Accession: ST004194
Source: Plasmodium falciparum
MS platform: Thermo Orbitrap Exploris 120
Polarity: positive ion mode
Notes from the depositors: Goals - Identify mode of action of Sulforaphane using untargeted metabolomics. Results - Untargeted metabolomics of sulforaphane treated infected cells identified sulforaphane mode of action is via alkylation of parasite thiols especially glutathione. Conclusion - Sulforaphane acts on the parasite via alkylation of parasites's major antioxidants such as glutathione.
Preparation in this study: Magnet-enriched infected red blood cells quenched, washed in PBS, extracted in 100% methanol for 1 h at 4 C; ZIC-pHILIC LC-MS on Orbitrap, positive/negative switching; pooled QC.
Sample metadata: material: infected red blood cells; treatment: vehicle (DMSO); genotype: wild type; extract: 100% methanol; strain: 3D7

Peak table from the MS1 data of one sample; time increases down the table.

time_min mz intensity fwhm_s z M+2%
11.53 532.199 6.6e5 16 - -
11.53 551.062 4.0e5 5 - -
11.53 762.246 4.0e5 16 1 -
11.53 150.084 2.5e5 11 - -
11.54 147.073 3.2e6 4 - -
11.54 325.043 8.3e5 13 - -
11.54 272.172 6.3e5 24 - -
11.54 247.094 4.9e5 15 - -
11.54 268.587 4.0e5 18 - -
11.54 492.008 3.9e5 18 - -
11.54 553.059 3.8e5 16 - -
11.54 710.070 3.5e5 16 - -
11.54 419.208 3.4e5 12 - -
11.54 288.065 2.4e5 8 - -
11.56 86.060 1.8e6 5 - -
11.56 130.047 1.0e6 3 - -
11.56 714.064 5.4e5 28 - -
11.56 882.465 3.2e5 7 - -
11.56 276.119 2.9e5 19 - -
11.56 872.077 2.9e5 20 - -
11.57 147.084 1.0e6 7 - -
11.57 458.080 5.0e5 9 - -
11.57 398.215 3.0e5 16 - -
11.57 190.107 2.6e5 24 - -
11.57 435.333 2.2e5 20 - -
11.57 680.013 2.1e5 11 - -
11.59 336.053 6.7e5 31 - -
11.59 285.035 2.9e5 11 - -
11.59 679.542 2.5e5 5 - -
11.59 405.333 2.5e5 6 - -
11.59 227.183 2.1e5 8 - -
11.60 418.205 1.5e6 13 - -
11.60 341.193 7.3e5 14 - -
11.60 263.053 5.2e5 9 - -
11.60 495.124 4.0e5 9 - -
11.60 347.025 3.4e5 9 - -
11.60 297.242 3.1e5 57 - -
11.60 213.123 3.1e5 67 - -
11.60 566.428 2.2e5 8 - -
11.62 398.325 2.9e6 14 2 -
11.62 289.093 2.1e6 40 - -
11.62 166.089 2.0e6 17 - -
11.62 349.054 1.7e6 12 - -
11.62 147.073 9.8e5 5 - -
11.62 457.168 6.5e5 10 - -
11.62 306.076 3.9e5 15 - -
11.62 162.076 3.6e5 22 - -
11.62 283.019 3.5e5 8 - -
11.62 178.009 3.4e5 10 - -
11.62 482.092 2.4e5 8 - -
11.62 340.273 2.4e5 12 - -
11.62 279.232 2.3e5 25 - -
11.62 312.071 2.3e5 22 - -
11.62 259.165 2.1e5 24 - -
11.63 155.043 3.1e6 3 - -
11.63 88.039 2.0e6 12 - -
11.63 257.150 8.8e5 34 - -
11.63 330.073 4.4e5 22 - -
11.63 390.198 2.8e5 10 - -
11.63 391.157 2.7e5 9 - -
11.63 205.082 2.4e5 15 - -
11.63 168.069 2.3e5 42 - -
11.63 229.182 2.1e5 12 - -
11.65 87.055 2.5e6 4 - -
11.65 198.097 1.1e6 15 - -
11.65 203.114 9.8e5 11 - -
11.65 265.886 8.1e5 22 3 -
11.65 74.024 7.0e5 14 - -
11.65 105.074 6.6e5 9 - -
11.65 288.103 3.7e5 15 - -
11.65 399.328 2.9e5 16 - -
11.65 288.119 2.6e5 9 - -
11.65 186.077 2.3e5 6 - -
11.65 311.185 2.3e5 32 - -
11.65 626.234 2.1e5 22 - -
11.66 310.075 3.1e6 23 1 -
11.66 248.160 6.7e5 11 - -
11.66 137.046 4.2e5 18 - -
11.66 597.161 3.1e5 16 - -
11.66 350.058 2.7e5 9 - -
11.68 239.139 2.8e6 37 1 -
11.68 203.053 7.3e5 11 - -
11.68 290.097 6.4e5 38 - -
11.68 180.087 6.4e5 23 - -
11.68 371.036 5.5e5 11 - -
11.68 481.108 4.4e5 7 - -
11.68 507.181 4.4e5 12 - -
11.68 241.155 4.3e5 46 - -
11.68 554.057 3.3e5 22 - -
11.68 133.057 3.3e5 5 - -
11.68 233.066 2.5e5 9 - -
11.68 227.168 2.5e5 10 - -
11.68 171.017 2.3e5 11 - -
11.68 302.071 2.2e5 9 - -
11.70 420.147 5.4e5 10 - -
11.70 326.049 4.9e5 14 - -
11.70 231.089 4.8e5 8 - -
11.71 116.034 1.3e6 13 - -
11.71 130.159 1.0e6 30 - -
11.71 177.025 1.0e6 10 - -
11.71 359.156 4.8e5 15 - -
11.71 144.066 4.1e5 31 - -
11.71 231.104 3.6e5 8 - -
11.71 287.096 3.4e5 9 - -
11.71 134.058 2.5e5 13 - -
11.71 70.029 2.4e5 10 - -
11.71 178.059 2.3e5 32 - -
11.73 146.081 6.5e5 37 - -
11.73 291.093 2.9e5 42 - -
11.73 250.051 2.6e5 25 - -
11.74 299.258 3.6e5 34 - -
11.76 142.026 2.4e6 4 - -
11.76 288.104 3.1e5 10 - -
11.76 227.182 2.4e5 13 - -
11.76 340.272 2.3e5 8 - -
11.77 518.184 2.6e6 15 1 -
11.77 232.095 6.9e5 15 - -
11.77 213.048 5.3e5 13 - -
11.77 253.080 4.6e5 13 - -
11.77 365.106 2.8e5 18 - -
11.77 331.111 2.3e5 10 - -
11.79 318.044 3.4e5 7 - -
11.79 288.083 3.4e5 11 - -
11.79 227.168 2.4e5 17 - -
11.79 340.026 2.2e5 8 - -
11.80 191.066 1.0e6 10 - -
11.80 231.091 6.0e5 12 - -
11.80 235.092 4.5e5 12 - -
11.80 451.094 3.8e5 9 - -
11.80 271.227 2.6e5 54 - -
11.80 372.117 2.4e5 5 - -
11.82 305.027 8.7e5 11 - -
11.82 424.065 2.7e5 8 - -
11.82 520.180 2.7e5 12 - -
11.82 394.098 2.2e5 5 - -
11.83 164.008 9.9e5 14 - -
11.83 669.181 3.0e5 20 - -
11.83 333.151 2.3e5 15 - -
11.85 679.550 3.0e5 9 - -
11.86 283.046 7.7e5 10 - -
11.86 429.113 6.0e5 11 - -
11.86 231.106 5.4e5 7 - -
11.86 172.097 4.7e5 26 - -
11.86 100.076 4.3e5 8 - -
11.86 193.134 3.7e5 24 - -
11.86 468.029 2.7e5 10 - -
11.86 716.026 2.5e5 13 - -
11.86 149.023 2.3e5 27 - -
11.86 720.020 2.2e5 11 - -
11.86 204.123 2.2e5 15 - -
11.88 276.196 1.4e6 46 - -
11.88 327.009 7.7e5 12 - -
11.88 213.095 5.0e5 6 - -
11.88 319.272 3.3e5 38 - -
11.88 446.046 3.0e5 8 - -
11.88 215.094 2.9e5 7 - -
11.88 114.055 2.5e5 46 - -
11.88 74.060 2.4e5 60 - -
11.88 243.170 2.2e5 42 - -
11.89 353.114 6.7e5 7 - -
11.89 679.546 3.1e5 10 - -
11.91 409.231 8.1e5 11 - -
11.91 453.323 6.7e5 39 - -
11.91 207.972 6.1e5 7 - -
11.91 298.097 5.5e5 17 - -
11.91 348.991 4.5e5 11 - -
11.91 199.108 2.8e5 51 - -
11.91 521.164 2.7e5 7 - -
11.91 226.180 2.4e5 35 - -
11.91 303.178 2.3e5 7 - -
11.92 166.089 2.4e6 17 - -
11.92 349.265 1.3e6 16 2 -
11.92 185.990 8.0e5 12 - -
11.92 128.071 8.0e5 53 - -
11.92 324.059 6.1e5 14 - -
11.92 72.044 4.7e5 15 - -
11.92 410.769 3.4e5 7 - -
11.92 453.370 2.9e5 66 - -
11.92 651.146 2.6e5 8 - -
11.92 185.116 2.5e5 15 - -
11.92 198.149 2.5e5 16 - -
11.92 341.218 2.5e5 15 - -
11.92 142.589 2.5e5 7 - -
11.92 500.023 2.5e5 17 - -
11.92 277.199 2.4e5 57 - -
11.92 454.848 2.3e5 14 - -
11.92 412.797 2.2e5 25 - -
11.92 187.108 2.2e5 13 - -
11.92 679.481 2.2e5 12 - -
11.92 70.065 2.1e5 21 - -
11.94 75.502 2.4e6 36 - -
11.94 250.093 7.2e5 11 - -
11.94 462.349 5.7e5 14 2 -
11.94 112.087 5.3e5 12 - -
11.94 104.107 3.9e5 74 - -
11.94 227.183 3.6e5 17 - -
11.94 348.257 2.8e5 33 - -
11.94 180.105 2.8e5 33 - -
11.94 80.948 2.7e5 9 - -
11.94 469.339 2.6e5 29 - -
11.94 445.165 2.5e5 5 - -
11.94 423.247 2.5e5 7 - -
11.94 198.085 2.4e5 5 - -
11.94 526.874 2.3e5 7 - -
11.95 319.072 1.4e6 11 - -
11.95 464.335 9.6e5 10 2 -
11.95 77.944 5.6e5 10 - -
11.95 249.157 4.9e5 13 - -
11.95 621.384 4.1e5 6 - -
11.95 497.337 3.3e5 33 - -
11.95 158.165 3.3e5 7 - -
11.95 610.233 2.6e5 6 - -
11.95 146.165 2.2e5 22 - -
11.97 395.215 2.0e6 8 1 -
11.97 89.071 1.4e6 15 - -
11.97 285.743 4.7e5 15 - -
11.97 477.332 4.7e5 12 - -
11.97 272.234 4.5e5 9 - -
11.97 305.949 3.2e5 5 - -
11.97 84.081 2.9e5 43 - -
11.97 934.198 2.3e5 6 - -
11.98 498.402 2.4e6 9 1 -
11.98 724.570 1.2e6 7 1 -
11.98 502.251 7.7e5 9 1 -
11.98 432.307 7.5e5 9 1 -
11.98 418.291 6.4e5 7 - -
11.98 283.967 3.4e5 4 - -
11.98 542.221 3.2e5 15 - -
11.98 697.522 2.8e5 13 - -
11.98 341.054 2.7e5 9 - -
11.98 352.701 2.5e5 14 - -
11.98 635.399 2.2e5 6 - -
12.00 176.103 2.3e6 9 - -
12.00 159.076 5.3e5 10 - -
12.00 212.103 3.5e5 15 - -
12.00 229.182 2.9e5 48 - -
12.00 239.149 2.9e5 23 - -
12.00 340.277 2.5e5 10 - -
12.00 428.276 2.4e5 9 - -
12.01 251.629 2.1e6 11 2 -
12.01 76.039 1.0e6 14 - -
12.01 122.081 7.0e5 13 - -
12.01 794.220 3.7e5 10 - -
12.01 413.790 3.5e5 21 - -
12.01 227.168 3.4e5 33 - -
12.01 276.728 3.0e5 32 - -
12.01 269.211 2.2e5 64 - -
12.01 309.095 2.1e5 16 - -
12.03 331.254 2.4e5 20 - -
12.03 343.307 2.2e5 11 - -
12.03 358.876 2.2e5 14 - -
12.04 389.132 7.2e5 12 - -
12.04 794.322 3.1e5 5 - -
12.04 248.088 2.9e5 14 - -
12.06 453.327 7.0e5 26 - -
12.06 340.750 2.5e5 21 - -
12.07 438.842 6.8e5 12 - -
12.07 227.183 3.2e5 29 - -
12.07 213.178 2.8e5 29 - -
12.07 835.969 2.4e5 7 - -
12.09 192.032 3.8e5 13 - -
12.09 336.894 2.7e5 11 - -
12.10 136.062 3.1e6 5 - -
12.10 270.083 1.6e6 14 - -
12.10 88.039 5.0e5 12 - -
12.10 460.825 4.8e5 13 - -
12.10 416.861 4.7e5 9 - -
12.12 368.059 3.2e5 12 - -
12.12 508.028 2.7e5 10 - -
12.14 350.049 7.6e5 12 - -
12.14 227.677 7.2e5 32 - -
12.14 196.961 2.1e5 6 - -
12.15 146.980 9.7e5 26 - -
12.15 605.980 6.0e5 9 - -
12.15 725.925 3.7e5 11 - -
12.15 414.897 3.2e5 9 - -
12.15 482.806 2.2e5 12 - -
12.17 144.982 1.7e6 41 - -
12.17 447.068 1.5e6 12 1 -
12.17 98.984 1.0e6 9 - -
12.17 627.949 3.7e5 13 - -
12.17 348.070 3.5e5 16 - -
12.17 218.943 3.0e5 8 - -
12.18 102.128 6.0e5 57 - -
12.18 525.030 2.8e5 12 - -
12.18 120.966 2.5e5 7 - -
12.20 752.791 2.1e5 11 - -
12.21 436.879 6.1e5 11 - -
12.21 534.855 3.1e5 10 - -
12.23 338.902 8.4e5 10 - -
12.23 570.999 2.4e5 17 - -
12.24 240.925 1.7e6 12 - -
12.24 556.838 5.4e5 8 - -
12.24 262.140 4.9e5 12 - -
12.24 348.140 4.5e5 13 - -
12.24 654.815 3.7e5 7 - -
12.24 234.145 3.3e5 13 - -
12.24 390.042 2.5e5 19 - -
12.24 836.018 2.4e5 8 - -
12.24 671.926 2.2e5 14 - -
12.26 458.861 1.1e6 7 - -
12.26 774.774 3.4e5 10 - -
12.26 649.945 3.3e5 16 - -
12.27 480.843 1.1e6 7 - -
12.27 360.884 1.0e6 9 - -
12.27 578.820 6.2e5 6 - -
12.27 676.797 4.4e5 6 - -
12.27 803.437 3.2e5 13 - -
12.27 892.596 2.7e5 6 - -
12.27 195.123 2.7e5 47 - -
12.27 894.732 2.6e5 6 - -
12.27 687.201 2.4e5 68 - -
12.29 382.866 2.3e6 8 - -
12.29 372.545 1.0e6 13 2 -
12.29 600.802 9.4e5 7 - -
12.29 241.031 8.9e5 11 - -
12.29 247.094 6.8e5 13 - -
12.29 698.779 4.1e5 6 - -
12.29 796.755 2.9e5 4 - -
12.29 679.550 2.4e5 17 - -
12.30 498.402 1.2e6 12 1 -
12.30 622.784 7.2e5 6 - -
12.30 551.967 6.7e5 17 - -
12.30 724.570 6.3e5 7 1 -
12.30 432.307 5.6e5 11 - -
12.30 803.636 4.5e5 7 - -
12.30 720.761 3.4e5 6 - -
12.30 756.591 2.9e5 10 - -
12.30 418.291 2.9e5 6 - -
12.30 212.102 2.6e5 7 - -
12.30 194.085 2.2e5 10 - -
12.30 818.737 2.2e5 5 - -
12.30 245.186 2.1e5 19 - -
12.30 244.896 2.1e5 10 - -
12.32 395.215 2.5e6 7 1 -
12.32 502.825 9.2e5 7 - -
12.32 524.807 5.8e5 5 - -
12.32 621.384 5.6e5 13 1 -
12.32 742.743 5.4e5 5 - -
12.32 803.738 3.2e5 10 - -
12.32 644.766 3.1e5 5 - -
12.32 803.536 3.0e5 14 - -
12.32 840.720 2.6e5 4 - -
12.32 622.035 2.5e5 15 - -
12.32 424.280 2.5e5 5 - -
12.33 399.145 2.2e6 5 1 -
12.33 464.335 1.8e6 14 2 -
12.33 404.848 7.6e5 5 - -
12.33 343.706 6.7e5 10 2 -
12.33 284.172 4.9e5 7 - -
12.33 110.071 3.0e5 8 - -
12.33 697.523 2.5e5 15 - -
12.35 284.889 1.5e6 6 - -
12.35 306.871 1.0e6 7 - -
12.35 426.830 5.3e5 5 - -
12.35 766.065 4.9e5 12 - -
12.35 448.812 3.6e5 5 - -
12.35 227.169 3.4e5 53 - -
12.35 276.155 2.5e5 8 - -
12.36 310.075 2.1e6 37 1 8
12.36 77.944 1.3e6 87 - -
12.36 89.071 1.1e6 21 - -
12.36 328.853 5.2e5 7 - -
12.36 304.162 3.2e5 14 - -
12.36 412.835 2.7e5 8 - -
12.36 405.200 2.7e5 19 - -
12.38 164.930 2.6e6 15 - -
12.38 78.056 4.9e5 79 - -
12.38 272.233 2.2e5 13 - -
12.38 340.249 2.2e5 5 - -
12.39 186.912 2.5e6 18 - -
12.39 204.922 4.5e5 18 - -
12.39 360.256 3.8e5 25 2 -
12.39 158.165 3.1e5 21 - -
12.39 227.169 2.4e5 14 - -
12.42 226.905 2.1e6 22 - -
12.42 266.897 1.4e6 24 - -
12.42 405.010 2.7e5 11 - -
12.42 584.089 2.2e5 15 - -
12.44 332.869 5.7e5 33 - -
12.44 426.992 2.9e5 13 - -
12.44 204.134 2.5e5 15 - -
12.44 227.182 2.4e5 9 - -
12.44 858.770 2.4e5 10 - -
12.44 340.274 2.2e5 24 - -
12.45 215.114 6.8e5 12 - -
12.45 422.036 2.8e5 12 - -
12.47 410.234 6.7e5 74 - -
12.47 268.104 5.4e5 48 - -
12.47 589.044 3.6e5 14 - -
12.47 398.840 2.7e5 16 - -
12.47 376.859 2.6e5 20 - -
12.47 438.859 2.5e5 16 - -
12.47 544.824 2.3e5 26 - -
12.48 279.686 8.8e5 16 2 -
12.48 482.823 3.4e5 22 - -
12.48 690.806 3.3e5 14 - -
12.50 113.107 8.6e5 108 - -
12.50 460.841 3.9e5 24 - -
12.51 409.231 2.9e6 70 - -
